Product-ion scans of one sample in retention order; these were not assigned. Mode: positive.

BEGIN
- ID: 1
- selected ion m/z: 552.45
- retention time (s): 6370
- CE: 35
idx;m/z;RA
1;516.0533;100
2;508.8378;60
3;534.2124;41
4;505.6747;34
5;479.7855;24
6;461.8507;20
7;462.6844;20
8;542.7280;20
9;536.9907;16
10;360.8477;16
11;523.8594;14
12;495.8608;12
13;545.0909;11
14;477.7145;6
END

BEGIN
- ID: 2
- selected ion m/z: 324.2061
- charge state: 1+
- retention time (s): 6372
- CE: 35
idx;m/z;RA
1;268.1878;100
2;212.1328;3
END

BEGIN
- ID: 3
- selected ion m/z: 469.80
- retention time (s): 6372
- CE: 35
idx;m/z;RA
1;460.5615;100
2;452.0133;75
3;451.2737;69
4;447.2195;58
5;433.2609;43
6;441.0877;38
7;432.2566;34
8;455.0355;29
9;456.1241;25
10;363.9920;13
11;425.4536;12
12;407.8768;11
13;442.9265;8
14;449.4539;8
END

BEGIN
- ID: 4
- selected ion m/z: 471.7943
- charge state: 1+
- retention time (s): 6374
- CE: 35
idx;m/z;RA
1;435.2885;100
2;456.3519;33
3;430.7289;31
4;449.1797;26
5;463.4757;24
6;409.8924;20
7;453.8542;20
8;425.8890;19
9;427.7038;16
10;378.1215;14
11;429.9772;10
12;413.0219;8
13;454.4744;8
END

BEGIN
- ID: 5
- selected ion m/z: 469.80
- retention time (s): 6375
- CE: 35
idx;m/z;RA
1;427.9288;100
2;426.7783;97
3;456.8382;88
4;459.2960;69
5;422.3214;69
6;423.9298;63
7;460.8398;43
8;411.0094;41
9;449.3967;41
10;340.0026;29
11;406.1197;29
END

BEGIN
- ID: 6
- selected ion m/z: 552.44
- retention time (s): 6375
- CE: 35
idx;m/z;RA
1;539.5255;100
2;507.9246;67
3;543.1385;63
4;515.2931;55
5;485.1297;49
6;453.7568;49
7;516.3865;36
8;526.7972;34
9;534.9697;31
10;547.5500;27
11;528.8911;26
12;246.9275;21
13;364.0463;21
14;477.8580;19
END

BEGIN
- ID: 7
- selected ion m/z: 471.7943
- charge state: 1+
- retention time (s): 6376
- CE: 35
idx;m/z;RA
1;435.3483;100
2;451.1999;89
3;448.1363;69
4;453.8326;51
5;457.8150;43
6;429.9701;33
7;463.6537;30
8;234.1172;21
9;443.9041;17
10;462.4586;15
11;411.6982;12
12;414.1456;11
13;436.4034;11
14;441.2685;10
END

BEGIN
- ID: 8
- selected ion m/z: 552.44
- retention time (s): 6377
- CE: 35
idx;m/z;RA
1;530.3578;100
2;477.7944;91
3;508.7241;84
4;528.8221;75
5;511.9515;75
6;529.6649;71
7;510.7675;70
8;515.2927;49
9;541.3435;38
10;527.4300;31
11;426.1193;15
12;423.6957;8
END

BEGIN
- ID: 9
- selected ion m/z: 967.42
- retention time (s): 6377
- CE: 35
idx;m/z;RA
1;880.5347;100
2;938.1301;64
END

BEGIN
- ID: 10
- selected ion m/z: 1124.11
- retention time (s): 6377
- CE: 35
idx;m/z;RA
1;722.3691;100
END

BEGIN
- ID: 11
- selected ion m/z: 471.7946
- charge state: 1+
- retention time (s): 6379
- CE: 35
idx;m/z;RA
1;456.2655;100
2;453.8035;98
3;460.0737;90
4;454.5322;71
5;462.9422;61
6;452.7616;58
7;466.3751;55
8;458.7315;46
9;381.3625;42
10;471.7962;40
11;410.0253;39
12;430.2247;30
13;430.9995;30
14;435.1572;29
END

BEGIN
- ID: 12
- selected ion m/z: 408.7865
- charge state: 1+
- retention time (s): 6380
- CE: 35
idx;m/z;RA
1;318.8552;100
2;394.4482;3
3;395.3524;3
4;365.3592;3
5;387.3897;3
6;403.2108;3
7;372.0098;2
8;317.1229;2
END

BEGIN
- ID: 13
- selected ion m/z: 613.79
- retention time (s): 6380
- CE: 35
idx;m/z;RA
1;523.7147;100
2;591.4982;68
3;603.6827;35
4;584.3317;28
5;593.6600;28
6;577.4974;26
7;600.8608;23
8;596.1348;19
9;534.2007;13
10;539.8842;10
END

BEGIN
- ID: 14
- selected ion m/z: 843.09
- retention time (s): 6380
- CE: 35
idx;m/z;RA
1;820.5209;100
2;798.9179;81
3;648.1896;79
4;753.8216;59
5;572.9503;53
6;711.5363;31
7;344.0436;29
END

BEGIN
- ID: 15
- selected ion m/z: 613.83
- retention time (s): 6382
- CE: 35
idx;m/z;RA
1;596.8902;100
2;575.4943;74
3;523.8349;72
4;561.0709;41
5;576.3974;25
6;549.7728;25
7;425.9490;23
8;541.1185;21
9;524.7116;20
10;368.0119;19
11;540.0775;18
12;585.8842;17
13;542.4434;17
14;569.0084;9
END

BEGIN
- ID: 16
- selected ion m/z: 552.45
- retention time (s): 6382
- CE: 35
idx;m/z;RA
1;535.2134;100
2;515.2473;95
3;516.7142;71
4;367.7569;66
5;463.1177;49
6;543.6229;45
7;448.7248;45
8;533.8755;39
9;478.8466;29
10;446.6785;12
END

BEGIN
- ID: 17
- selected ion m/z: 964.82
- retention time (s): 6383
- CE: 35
idx;m/z;RA
1;927.7978;100
END

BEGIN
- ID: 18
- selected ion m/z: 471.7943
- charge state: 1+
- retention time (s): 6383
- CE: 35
idx;m/z;RA
1;448.9875;100
2;431.6671;95
3;445.2581;73
4;454.1137;70
5;464.2221;52
6;435.3863;48
7;468.7711;42
8;436.2752;32
9;444.3306;32
10;357.8815;23
11;410.8946;13
12;458.9443;9
END

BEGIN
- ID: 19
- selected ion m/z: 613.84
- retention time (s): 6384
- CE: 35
idx;m/z;RA
1;541.6035;100
END

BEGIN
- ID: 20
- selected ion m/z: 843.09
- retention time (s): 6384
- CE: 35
idx;m/z;RA
1;725.0598;100
2;704.6736;60
END

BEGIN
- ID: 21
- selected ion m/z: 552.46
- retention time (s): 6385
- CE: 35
idx;m/z;RA
1;513.7242;100
2;516.0939;63
3;538.1072;48
4;514.8144;43
5;495.3167;38
6;507.7358;37
7;381.9152;24
8;505.7694;22
9;480.5652;20
10;538.7620;16
11;478.0323;15
12;464.1393;15
13;510.8138;14
14;526.5573;11
END

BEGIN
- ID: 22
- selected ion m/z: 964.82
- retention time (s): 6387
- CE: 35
idx;m/z;RA
1;692.5092;100
2;935.7856;64
END

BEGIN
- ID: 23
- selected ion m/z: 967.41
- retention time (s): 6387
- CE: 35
idx;m/z;RA
1;877.4518;100
END

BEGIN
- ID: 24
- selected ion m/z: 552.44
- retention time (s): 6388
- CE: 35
idx;m/z;RA
1;434.8275;100
2;529.3248;89
3;505.7858;85
4;492.9874;65
5;523.9188;63
6;494.0479;57
7;464.6502;55
8;502.4331;36
9;523.2874;32
10;528.6511;30
11;377.8476;18
12;489.8032;18
END

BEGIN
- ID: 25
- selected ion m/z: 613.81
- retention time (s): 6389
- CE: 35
idx;m/z;RA
1;523.7993;100
2;582.2540;95
3;574.7101;56
4;583.4886;53
5;541.8206;49
6;577.0927;48
7;519.8167;22
8;572.6589;21
END

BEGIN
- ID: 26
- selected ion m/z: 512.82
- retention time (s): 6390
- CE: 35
idx;m/z;RA
1;484.8178;100
2;466.8961;50
3;230.1625;30
4;503.0694;27
5;468.4626;26
6;483.7027;19
7;502.0750;16
END

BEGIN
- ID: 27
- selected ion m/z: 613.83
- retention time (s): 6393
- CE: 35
idx;m/z;RA
1;605.3529;100
2;568.8392;98
3;523.5243;89
4;541.4092;82
5;591.2849;52
6;329.8334;38
7;530.8568;38
8;599.3388;28
9;595.8616;18
10;524.8042;16
11;567.8821;15
12;167.1953;10
END

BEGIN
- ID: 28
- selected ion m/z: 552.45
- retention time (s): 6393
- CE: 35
idx;m/z;RA
1;515.3933;100
2;541.5751;28
3;482.9582;27
4;408.7398;20
5;352.0641;19
6;477.5462;18
7;527.0527;17
8;516.3325;15
9;536.1856;10
10;508.7727;8
11;530.2154;7
END

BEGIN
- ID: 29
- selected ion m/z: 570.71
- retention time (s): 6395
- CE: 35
idx;m/z;RA
1;496.8522;100
2;480.8780;30
3;534.8716;14
4;505.4193;6
5;555.6596;4
END

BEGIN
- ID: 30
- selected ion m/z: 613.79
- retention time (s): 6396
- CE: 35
idx;m/z;RA
1;523.8702;100
2;549.4602;18
3;557.1929;16
4;539.6110;15
5;570.0773;15
6;542.4552;13
7;541.8323;13
8;599.6661;11
END

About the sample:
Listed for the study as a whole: food metagenome, blank sample
Instrument: LTQ-FT (Thermo Fisher Scientific)
This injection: food: Liquid milk; organism: food metagenome
Data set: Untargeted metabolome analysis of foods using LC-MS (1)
